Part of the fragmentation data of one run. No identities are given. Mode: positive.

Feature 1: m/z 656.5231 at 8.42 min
MZ  I(rel)
176.0476  2
195.0847  3
221.0962  2
369.1783  2
375.2081  5
377.2235  31
378.2289  7
380.2440  3
653.5256  5
653.5822  4
654.3445  2
654.5154  4
654.6611  3
656.5231  100

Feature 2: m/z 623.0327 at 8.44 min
MZ  I(rel)
207.1212  19
310.2075  7
331.9448  10
351.9515  6
393.9648  13
413.9720  10
415.9673  14
455.9831  19
475.9901  20
477.9848  37
540.0042  85
541.0038  10
558.0137  30
623.0326  100

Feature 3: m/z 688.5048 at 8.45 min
MZ  I(rel)
225.0252  4
308.1677  3
359.0212  3
360.0227  3
392.1895  26
393.1957  9
394.1865  8
407.2350  4
431.0819  3
685.4367  64
685.5422  10
686.4407  37
686.5536  6
688.5076  100

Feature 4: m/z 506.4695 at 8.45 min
MZ  I(rel)
123.0157  3
134.0716  2
179.0467  1
193.0668  1
222.1312  1
239.1290  16
240.1318  3
241.1260  7
364.2888  1
392.3239  1
503.3314  2
504.4108  1
504.4390  2
506.4699  100

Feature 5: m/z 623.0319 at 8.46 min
MZ  I(rel)
207.1199  16
289.9313  7
331.9420  11
351.9516  7
393.9652  26
413.9707  14
415.9683  16
455.9828  26
475.9876  23
477.9867  47
540.0032  100
541.0040  13
558.0182  29
623.0306  98

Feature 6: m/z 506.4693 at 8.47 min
MZ  I(rel)
209.0603  1
223.0804  1
226.1648  1
239.1288  19
240.1320  2
241.1249  6
335.1715  1
364.2889  1
378.3120  1
434.3715  1
449.2901  1
504.3597  1
504.4306  1
506.4692  100

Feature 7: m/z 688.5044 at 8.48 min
MZ  I(rel)
123.0157  3
177.0690  2
295.1335  2
360.0262  2
392.1888  31
393.1938  6
394.1881  8
407.2366  4
685.4366  56
685.5444  10
685.6262  5
686.4395  43
686.5335  4
688.5065  100

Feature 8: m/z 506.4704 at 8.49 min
MZ  I(rel)
134.0691  1
137.0345  1
191.0851  1
237.1322  1
239.1286  16
240.1342  2
241.1270  7
246.2083  1
322.2430  1
364.2995  1
434.3736  1
449.2135  1
503.3073  1
506.4693  100

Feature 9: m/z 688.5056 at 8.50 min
MZ  I(rel)
120.0151  2
137.0325  2
197.0593  2
321.1637  3
392.1883  28
393.1929  5
394.1892  6
685.3405  3
685.4368  59
685.5447  8
685.6165  5
686.4410  35
686.5458  7
688.5065  100

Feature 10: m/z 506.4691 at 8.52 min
MZ  I(rel)
123.0182  1
134.0719  1
181.0638  1
239.1289  12
240.1341  3
241.1265  3
322.2417  1
364.2945  1
365.2885  1
378.3059  1
434.3792  1
437.1881  1
504.3975  1
506.4692  100

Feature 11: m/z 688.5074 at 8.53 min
MZ  I(rel)
123.0139  3
237.0931  3
329.1246  3
392.1909  24
393.1948  6
394.1870  8
407.2459  4
685.4352  87
685.5475  13
685.6115  6
686.4397  42
686.5759  6
686.6318  4
688.5054  100

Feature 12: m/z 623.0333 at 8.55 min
MZ  I(rel)
331.9424  10
351.9514  8
353.9466  5
393.9628  13
413.9695  13
415.9662  7
455.9818  17
475.9917  16
477.9852  32
540.0060  86
541.0018  8
558.0153  28
621.5128  4
623.0316  100

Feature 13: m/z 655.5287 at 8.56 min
MZ  I(rel)
377.2228  100
378.2251  21
379.2309  5
653.5169  3
655.5293  20

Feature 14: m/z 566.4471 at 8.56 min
MZ  I(rel)
121.0744  6
133.0760  8
145.0789  7
147.0943  9
157.0797  9
159.0939  7
175.1257  7
185.1160  7
197.1138  6
209.1174  6
291.1816  100
292.1852  11
564.2925  6
564.6023  13

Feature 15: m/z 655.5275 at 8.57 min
MZ  I(rel)
377.2232  100
378.2262  20
655.5264  18

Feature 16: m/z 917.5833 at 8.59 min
MZ  I(rel)
551.2620  48
552.2698  21
553.2722  9
565.2462  9
579.2589  32
580.2626  10
607.2521  17
621.2720  15
639.2826  99
640.2821  27
885.5566  28
886.5608  11
887.5659  8
917.5828  100

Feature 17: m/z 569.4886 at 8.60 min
MZ  I(rel)
291.1817  100
292.1841  18
569.4884  11

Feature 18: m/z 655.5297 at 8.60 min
MZ  I(rel)
377.2231  100
378.2265  25
379.2291  5
655.5259  18

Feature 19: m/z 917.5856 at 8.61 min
MZ  I(rel)
551.2628  74
552.2733  37
553.2729  12
565.2390  16
579.2592  29
580.2615  27
607.2570  25
621.2734  14
639.2835  76
640.2833  31
641.2885  13
885.5542  24
886.5579  23
917.5844  100

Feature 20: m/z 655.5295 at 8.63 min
MZ  I(rel)
377.2231  100
378.2266  18
655.5301  16

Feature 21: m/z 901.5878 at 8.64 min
MZ  I(rel)
531.2365  18
532.2355  8
559.2328  11
563.2673  20
564.2653  8
591.2604  100
592.2619  48
593.2642  10
622.2806  14
623.2858  56
624.2870  24
869.5605  15
870.5673  11
901.5830  40

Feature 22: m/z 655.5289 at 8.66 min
MZ  I(rel)
377.2232  100
378.2271  26
379.2291  5
653.5225  5
655.5278  24

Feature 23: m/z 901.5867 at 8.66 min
MZ  I(rel)
531.2372  8
559.2281  9
563.2644  17
564.2751  6
591.2601  100
592.2642  36
593.2651  9
622.2828  13
623.2882  44
624.2894  15
625.2913  7
869.5673  17
870.5682  5
901.5889  35

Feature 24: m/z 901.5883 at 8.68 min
MZ  I(rel)
531.2363  13
559.2334  16
563.2620  17
590.2502  6
591.2618  100
592.2627  43
593.2623  10
622.2755  11
623.2875  57
624.2914  23
625.2944  5
869.5612  12
870.5685  11
901.5886  39

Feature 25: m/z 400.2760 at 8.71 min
MZ  I(rel)
123.0161  6
209.0618  4
267.1051  3
398.2514  2
400.2756  100

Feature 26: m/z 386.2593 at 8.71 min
MZ  I(rel)
123.0134  10
181.0648  10
195.0796  6
255.1060  11
386.2594  100

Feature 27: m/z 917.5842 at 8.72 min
MZ  I(rel)
521.2527  11
551.2640  41
552.2694  23
553.2762  13
579.2599  35
580.2628  20
607.2557  26
638.2748  11
639.2812  93
640.2866  30
858.5733  11
885.5563  27
886.5531  19
917.5858  100

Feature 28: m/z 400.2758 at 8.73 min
MZ  I(rel)
123.0167  3
400.2758  100

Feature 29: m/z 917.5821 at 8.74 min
MZ  I(rel)
551.2615  38
552.2715  36
565.2397  14
579.2601  29
580.2639  23
607.2493  24
639.2837  78
640.2832  38
641.2831  10
799.5546  10
885.5517  29
886.5554  21
887.5718  7
917.5825  100

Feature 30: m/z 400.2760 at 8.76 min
MZ  I(rel)
197.0621  3
283.2537  2
400.2763  100

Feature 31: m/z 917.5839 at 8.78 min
MZ  I(rel)
551.2638  33
552.2722  28
553.2798  12
565.2419  15
579.2556  33
580.2662  14
607.2582  26
608.2537  11
639.2815  55
640.2858  26
799.5641  9
885.5505  32
886.5599  27
917.5848  100

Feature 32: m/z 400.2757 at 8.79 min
MZ  I(rel)
137.0357  3
255.1099  2
364.3078  3
398.2561  5
400.2755  100

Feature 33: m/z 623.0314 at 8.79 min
MZ  I(rel)
289.9336  5
331.9402  6
351.9486  6
393.9648  18
413.9728  9
415.9643  18
455.9846  17
457.9791  7
475.9908  16
477.9865  25
540.0048  84
541.0067  8
558.0150  24
623.0316  100

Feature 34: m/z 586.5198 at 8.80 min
MZ  I(rel)
121.0757  5
137.0356  9
165.1066  24
181.0637  4
189.1047  4
191.0877  7
197.0589  6
207.1211  100
208.1226  12
276.2205  30
277.2279  4
304.2157  12
501.4230  4
586.5158  23

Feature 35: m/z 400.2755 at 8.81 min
MZ  I(rel)
123.0180  3
181.0594  3
183.0428  3
207.0807  2
398.2667  3
400.2773  100

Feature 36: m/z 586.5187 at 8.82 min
MZ  I(rel)
137.0342  5
165.1065  16
191.0873  8
207.1200  100
208.1243  13
276.2186  35
277.2224  7
304.2133  22
305.2213  5
378.3637  5
583.2704  4
584.3131  5
584.5054  6
586.5168  28

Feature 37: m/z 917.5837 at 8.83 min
MZ  I(rel)
551.2642  21
552.2689  22
565.2348  11
579.2573  39
580.2659  18
607.2595  15
608.2546  12
639.2854  78
640.2859  27
799.5577  8
885.5523  27
886.5599  20
887.5781  7
917.5849  100

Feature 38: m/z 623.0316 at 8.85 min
MZ  I(rel)
289.9308  10
331.9448  12
345.1959  11
351.9506  8
393.9622  12
413.9703  14
415.9697  8
455.9865  19
475.9874  15
477.9849  30
540.0054  83
541.0082  13
558.0137  20
623.0304  100

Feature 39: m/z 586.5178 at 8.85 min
MZ  I(rel)
123.0171  5
137.0336  6
163.0913  4
165.1070  20
166.1022  4
191.0883  6
207.1205  100
208.1242  14
276.2203  30
277.2238  4
304.2147  13
305.2218  7
583.2656  5
586.5200  24

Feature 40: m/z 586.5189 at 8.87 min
MZ  I(rel)
123.0174  4
137.0350  11
151.0533  4
165.1063  14
181.0663  4
191.0883  8
207.1207  100
208.1246  16
276.2203  34
277.2254  11
304.2153  16
568.5066  5
583.2745  3
586.5172  28

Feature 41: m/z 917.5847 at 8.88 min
MZ  I(rel)
551.2653  19
552.2699  15
565.2492  11
579.2601  42
580.2589  12
607.2549  19
608.2575  9
639.2833  85
640.2852  39
799.5523  12
885.5627  32
886.5657  17
887.5580  12
917.5840  100

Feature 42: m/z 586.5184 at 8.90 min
MZ  I(rel)
123.0172  6
137.0326  7
147.0931  4
151.0523  6
165.1052  27
189.1056  6
191.0892  4
207.1207  100
208.1242  16
276.2200  34
277.2239  8
304.2165  19
325.1541  6
586.5160  23

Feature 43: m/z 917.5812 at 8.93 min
MZ  I(rel)
521.2485  13
552.2767  15
565.2443  18
579.2584  50
580.2647  29
607.2556  23
608.2495  13
638.2767  12
639.2830  77
640.2833  49
641.2870  17
885.5544  44
886.5604  16
917.5835  100

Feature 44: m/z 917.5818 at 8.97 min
MZ  I(rel)
521.2507  12
552.2741  11
565.2457  13
579.2595  38
580.2633  16
606.2501  7
607.2566  14
639.2814  72
640.2859  27
641.2938  7
885.5565  37
886.5566  21
887.5770  6
917.5831  100

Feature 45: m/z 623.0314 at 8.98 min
MZ  I(rel)
331.9447  8
351.9542  7
353.9435  6
393.9640  16
413.9694  11
415.9669  11
455.9842  21
457.9764  5
475.9909  14
477.9848  26
540.0043  77
541.0051  11
558.0146  30
623.0305  100

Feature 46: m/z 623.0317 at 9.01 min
MZ  I(rel)
289.9332  12
331.9443  9
353.9504  8
393.9644  26
413.9721  13
415.9666  8
455.9861  17
457.9788  9
475.9911  17
477.9860  37
540.0034  94
541.0038  14
558.0168  25
623.0308  100

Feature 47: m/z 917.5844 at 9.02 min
MZ  I(rel)
503.2439  13
521.2513  10
552.2683  8
565.2504  14
579.2611  50
580.2627  18
607.2527  30
639.2844  66
640.2824  22
641.2912  15
800.5681  10
885.5524  35
886.5584  22
917.5865  100

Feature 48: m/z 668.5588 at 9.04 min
MZ  I(rel)
165.0303  2
173.0397  2
191.0471  4
248.1833  2
283.2524  4
311.2846  5
372.2426  23
373.2491  5
374.2568  5
416.1923  1
594.4894  2
650.5526  12
651.5512  3
668.5598  100

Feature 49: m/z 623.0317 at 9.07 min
MZ  I(rel)
289.9314  5
290.9168  5
333.9409  5
388.3497  8
393.9657  18
413.9703  14
415.9673  13
455.9839  14
475.9867  19
477.9852  23
540.0042  79
541.0037  7
558.0154  32
623.0317  100

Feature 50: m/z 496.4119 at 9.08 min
MZ  I(rel)
123.0156  4
137.0303  3
230.0545  3
230.1018  45
235.1142  3
267.1090  3
282.1713  4
298.1685  14
300.1859  52
301.1873  11
313.1948  4
426.3327  9
494.5657  4
496.4111  100

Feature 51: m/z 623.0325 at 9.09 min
MZ  I(rel)
289.9327  6
331.9441  15
351.9496  7
388.3518  6
393.9651  15
413.9687  10
415.9656  7
455.9836  15
475.9892  16
477.9857  35
540.0032  78
541.0106  11
558.0145  23
623.0303  100

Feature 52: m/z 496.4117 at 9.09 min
MZ  I(rel)
123.0149  5
181.0657  3
229.0949  3
230.1018  38
231.1080  5
237.0914  4
251.1117  4
293.1212  3
298.1689  10
300.1851  44
301.1878  12
313.1938  5
426.3336  4
496.4105  100

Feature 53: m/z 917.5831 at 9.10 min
MZ  I(rel)
503.2468  13
552.2675  14
579.2618  32
580.2626  28
581.2682  10
606.2484  10
607.2495  20
608.2541  12
639.2833  100
640.2859  26
885.5586  48
886.5577  30
887.5679  10
917.5847  97

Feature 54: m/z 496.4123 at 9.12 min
MZ  I(rel)
177.0687  3
181.0639  3
197.0578  3
216.0855  4
230.1017  33
231.1046  5
282.1738  4
298.1687  8
300.1855  49
301.1878  10
313.1896  3
314.1994  3
426.3286  3
496.4117  100

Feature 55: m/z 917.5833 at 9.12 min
MZ  I(rel)
503.2465  11
552.2723  19
565.2491  12
579.2599  24
580.2634  24
606.2510  10
607.2584  26
639.2814  80
640.2833  35
799.5530  11
885.5553  45
886.5676  25
887.5584  10
917.5833  100

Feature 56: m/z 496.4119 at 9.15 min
MZ  I(rel)
123.0149  4
193.0649  5
216.0836  7
223.0792  5
230.1027  40
231.1060  6
298.1716  10
300.1850  63
301.1866  12
313.1925  6
318.7859  4
426.3317  4
493.3084  4
496.4136  100

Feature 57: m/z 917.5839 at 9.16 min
MZ  I(rel)
552.2732  13
565.2507  10
579.2608  43
580.2698  15
606.2458  7
607.2557  19
608.2602  17
639.2812  73
640.2857  23
800.5596  7
885.5574  42
886.5565  44
887.5601  9
917.5835  100

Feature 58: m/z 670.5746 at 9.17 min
MZ  I(rel)
165.0304  4
283.2491  4
311.2842  3
372.2425  24
373.2483  4
374.2593  39
375.2606  9
380.2043  3
650.5510  8
651.5535  3
668.5606  83
670.5742  100

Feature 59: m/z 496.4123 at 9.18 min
MZ  I(rel)
209.0611  4
230.1027  41
251.1117  6
282.1754  4
298.1688  7
299.1743  6
300.1843  50
301.1866  15
314.2006  3
318.7826  5
336.7921  4
426.3351  4
493.2249  4
496.4110  100

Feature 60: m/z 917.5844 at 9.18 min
MZ  I(rel)
503.2412  19
552.2745  19
565.2411  15
579.2624  41
580.2675  25
606.2492  13
607.2568  32
639.2834  96
640.2807  29
641.2831  11
799.5544  11
885.5564  45
886.5567  39
917.5811  100

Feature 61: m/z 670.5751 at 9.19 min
MZ  I(rel)
165.0351  2
173.0376  2
191.0490  2
283.2494  4
311.2842  6
372.2458  9
373.2463  2
374.2592  36
375.2636  9
376.2652  2
650.5527  5
651.5541  5
668.5594  44
670.5748  100

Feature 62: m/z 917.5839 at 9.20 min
MZ  I(rel)
503.2469  9
552.2708  14
579.2572  49
580.2638  12
606.2463  11
607.2548  29
608.2564  14
639.2827  99
640.2861  31
799.5526  10
885.5535  39
886.5602  27
887.5648  12
917.5814  100

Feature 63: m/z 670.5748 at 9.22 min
MZ  I(rel)
86.0658  1
191.0501  2
283.2502  2
311.2836  3
334.2266  1
372.2427  4
373.2513  2
374.2597  39
375.2638  8
376.2692  1
650.5493  7
651.5546  4
668.5615  25
670.5750  100

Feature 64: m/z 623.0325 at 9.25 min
MZ  I(rel)
289.9319  8
331.9436  12
351.9501  8
393.9640  21
413.9721  14
415.9674  10
455.9833  22
457.9802  7
475.9907  21
477.9858  38
540.0044  93
541.0067  10
558.0171  31
623.0317  100

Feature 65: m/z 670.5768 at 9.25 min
MZ  I(rel)
193.0641  2
283.2513  3
311.2856  2
372.2474  2
374.2598  33
375.2617  8
376.2632  1
393.2191  1
416.1830  1
650.5526  6
651.5527  2
667.5204  1
668.5609  17
670.5753  100

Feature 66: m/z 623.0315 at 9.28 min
MZ  I(rel)
289.9324  6
331.9443  11
351.9509  8
393.9642  21
413.9715  14
415.9665  12
455.9827  17
457.9774  5
475.9911  19
477.9869  36
540.0048  86
541.0063  11
558.0156  28
623.0321  100

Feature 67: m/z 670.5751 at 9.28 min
MZ  I(rel)
137.0324  1
283.2505  4
311.2829  3
334.2280  1
372.2470  2
374.2594  38
375.2676  7
380.2085  2
380.2477  1
650.5504  5
651.5486  2
667.5796  1
668.5641  15
670.5757  100

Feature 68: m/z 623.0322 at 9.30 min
MZ  I(rel)
290.9155  5
331.9441  12
351.9523  7
393.9637  24
413.9718  13
415.9661  12
455.9820  19
457.9774  7
475.9899  19
477.9856  36
540.0050  90
541.0074  11
558.0165  29
623.0329  100

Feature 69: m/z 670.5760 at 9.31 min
MZ  I(rel)
96.0501  2
140.0827  2
184.8739  2
267.1093  2
283.2504  7
284.2583  3
311.2828  4
312.2870  3
374.2589  34
375.2613  7
650.5518  6
668.5642  16
668.6273  2
670.5751  100

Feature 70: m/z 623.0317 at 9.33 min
MZ  I(rel)
289.9327  7
331.9446  11
351.9518  8
393.9645  19
413.9697  13
415.9658  12
455.9836  18
457.9792  6
475.9897  20
477.9860  31
540.0040  98
541.0065  11
558.0146  29
623.0309  100

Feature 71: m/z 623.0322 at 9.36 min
MZ  I(rel)
289.9313  6
331.9453  12
351.9509  9
393.9643  22
413.9711  14
415.9671  13
455.9831  17
457.9802  6
475.9906  22
477.9854  33
540.0038  97
541.0069  11
558.0148  29
623.0317  100

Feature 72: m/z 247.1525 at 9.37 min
MZ  I(rel)
83.0286  5
107.0321  8
124.0609  100
125.0636  13
148.0649  24
149.0630  4
162.0650  3
165.0905  7
189.0973  3

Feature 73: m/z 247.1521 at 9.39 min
MZ  I(rel)
107.0324  17
121.0664  4
124.0610  100
125.0658  5
148.0645  25
162.0808  3
165.0883  8
187.1003  3
189.0936  5
245.1270  4

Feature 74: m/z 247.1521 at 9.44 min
MZ  I(rel)
83.0288  4
107.0324  6
124.0610  100
125.0650  6
148.0639  23
165.0920  12

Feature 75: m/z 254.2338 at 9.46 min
MZ  I(rel)
100.0821  6
109.0727  9
121.0749  5
123.0895  5
145.0519  5
172.0643  5
210.2015  6
212.2210  100
213.2227  17
254.2349  8

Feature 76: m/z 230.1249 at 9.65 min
MZ  I(rel)
107.0319  19
116.9245  8
118.9405  13
122.9375  5
124.0605  60
125.0609  5
128.9384  7
148.0629  30
149.0584  16
150.9348  12
189.0937  15
230.1239  100

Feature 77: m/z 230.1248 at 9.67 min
MZ  I(rel)
64.9952  5
82.0333  6
107.0324  32
116.9475  8
117.9320  13
118.9407  35
124.0608  77
148.0639  33
149.0592  29
150.9319  7
172.0669  6
189.0941  11
230.1237  100

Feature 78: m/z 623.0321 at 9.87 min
MZ  I(rel)
289.9321  6
331.9444  11
351.9517  7
393.9644  20
413.9716  12
415.9670  12
455.9838  17
457.9795  5
475.9903  20
477.9861  32
540.0044  83
541.0070  10
558.0157  26
623.0319  100

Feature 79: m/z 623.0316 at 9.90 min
MZ  I(rel)
289.9314  6
331.9441  11
351.9527  8
393.9641  20
413.9714  13
415.9673  13
455.9826  19
457.9788  5
475.9902  20
477.9860  33
540.0043  88
541.0074  10
558.0156  30
623.0318  100

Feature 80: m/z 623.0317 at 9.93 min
MZ  I(rel)
289.9318  7
331.9450  12
351.9517  8
393.9644  21
413.9718  12
415.9675  11
455.9839  18
457.9792  6
475.9901  20
477.9862  36
540.0044  92
541.0065  11
558.0148  30
623.0320  100

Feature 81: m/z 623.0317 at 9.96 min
MZ  I(rel)
289.9320  5
331.9449  10
351.9523  8
393.9642  20
413.9714  14
415.9679  12
455.9834  17
457.9793  5
475.9907  21
477.9863  34
540.0045  88
541.0077  12
558.0162  29
623.0322  100

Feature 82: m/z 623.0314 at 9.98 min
MZ  I(rel)
289.9314  5
331.9445  11
351.9512  8
393.9645  19
413.9713  13
415.9670  11
455.9842  17
457.9794  5
475.9908  20
477.9862  33
540.0048  87
541.0070  10
558.0160  29
623.0320  100

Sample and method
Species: Moorena bouillonii
Acquired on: impact HD
Run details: material: cyanobacterial biomass; extract: dichloromethane-methanol (2:1); shrimp association: shrimp; latitude and longitude as deposited: 15.16 N, 145.70 E; setting: Saipan
Data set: Moorena bouillonii extracts
